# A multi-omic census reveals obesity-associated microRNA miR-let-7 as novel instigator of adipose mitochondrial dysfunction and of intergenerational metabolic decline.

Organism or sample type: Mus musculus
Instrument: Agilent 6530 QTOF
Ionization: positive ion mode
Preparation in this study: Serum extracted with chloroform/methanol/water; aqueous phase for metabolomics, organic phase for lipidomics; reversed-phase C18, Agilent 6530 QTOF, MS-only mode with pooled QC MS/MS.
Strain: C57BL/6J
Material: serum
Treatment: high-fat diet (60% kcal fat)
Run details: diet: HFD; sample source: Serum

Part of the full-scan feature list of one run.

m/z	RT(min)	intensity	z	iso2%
198.038	1.44	1.9e3	-	-
174.955	1.44	1.2e3	-	-
295.063	1.44	9.3e2	-	-
259.103	1.44	6.8e2	-	-
131.930	1.44	1.7e3	-	-
262.999	1.44	1.1e3	-	-
419.316	1.44	9.5e2	-	-
164.091	1.44	9.5e2	-	-
110.010	1.44	8.4e2	-	-
161.006	1.44	8.3e2	-	-
80.948	1.44	7.1e2	-	-
218.139	1.45	3.3e3	1	-
166.086	1.45	3.1e3	1	-
924.014	1.45	1.7e3	-	-
158.963	1.45	1.1e3	-	-
148.004	1.45	1.1e3	-	-
150.976	1.45	8.7e2	-	-
219.029	1.45	8.6e2	-	-
134.081	1.46	2.3e3	-	-
193.066	1.46	1.8e3	-	-
291.125	1.46	9.9e2	-	-
163.062	1.46	7.9e2	-	-
174.034	1.46	1.6e3	-	-
88.076	1.46	9.9e2	-	-
386.127	1.46	9.7e2	-	-
233.984	1.46	8.8e2	-	-
185.038	1.46	8.5e2	-	-
679.104	1.47	2.1e3	-	-
415.075	1.47	7.5e2	-	-
651.111	1.47	4.0e3	1	-
319.065	1.47	2.5e3	2	-
309.084	1.47	1.6e3	-	-
308.223	1.47	1.5e3	-	-
139.050	1.47	1.2e3	-	-
177.034	1.47	1.2e3	-	-
673.087	1.47	9.7e2	1	-
538.125	1.47	9.2e2	-	-
755.090	1.47	7.5e2	-	-
130.527	1.47	7.4e2	-	-
242.115	1.48	2.5e3	-	-
241.154	1.48	2.4e3	-	-
156.072	1.48	2.2e3	-	-
275.569	1.48	2.0e3	-	-
202.029	1.48	1.6e3	-	-
355.074	1.48	1.5e3	-	-
689.055	1.48	1.5e3	-	-
334.547	1.48	1.4e3	-	-
186.075	1.48	1.2e3	-	-
318.067	1.48	9.1e2	-	-
235.014	1.48	8.2e2	-	-
255.092	1.48	6.9e2	-	-
126.065	1.48	3.5e3	-	-
326.057	1.48	3.1e3	2	-
298.575	1.48	1.2e3	-	-
639.117	1.48	8.0e2	-	-
233.112	1.49	1.9e3	-	-
339.156	1.49	1.8e3	1	-
231.051	1.49	1.1e3	-	-
158.961	1.49	9.1e2	-	-
735.093	1.49	7.3e2	1	-
319.068	1.49	3.1e3	-	-
260.974	1.49	2.4e3	-	-
190.028	1.49	1.1e3	-	-
666.079	1.49	8.1e2	-	-
109.076	1.49	7.6e2	-	-
427.087	1.49	7.1e2	-	-
306.155	1.50	3.7e3	-	-
174.019	1.50	3.4e3	-	-
303.056	1.50	2.3e3	-	-
281.077	1.50	2.3e3	-	-
271.002	1.50	2.1e3	-	-
199.070	1.50	2.0e3	-	-
348.989	1.50	1.8e3	-	-
313.012	1.50	1.5e3	1	-
426.078	1.50	1.3e3	-	-
375.999	1.50	9.7e2	-	-
342.057	1.50	9.1e2	-	-
373.080	1.50	7.7e2	-	-
229.975	1.51	4.0e3	-	-
110.036	1.51	2.9e3	-	-
91.019	1.51	1.4e3	-	-
214.003	1.51	1.2e3	-	-
133.514	1.51	1.1e3	-	-
215.138	1.51	1.0e3	-	-
327.066	1.51	7.8e2	-	-
220.063	1.51	7.5e2	-	-
219.946	1.51	6.8e2	-	-
397.050	1.51	6.8e2	-	-
283.091	1.51	2.0e3	-	-
197.004	1.51	1.5e3	-	-
325.042	1.51	1.0e3	-	-
364.047	1.51	6.9e2	-	-
240.099	1.52	3.4e3	-	-
192.070	1.52	2.8e3	-	-
218.114	1.52	1.2e3	-	-
214.056	1.52	9.7e2	-	-
354.077	1.52	9.6e2	-	-
285.100	1.52	7.1e2	-	-
184.058	1.52	3.2e3	-	-
162.076	1.52	2.7e3	-	-
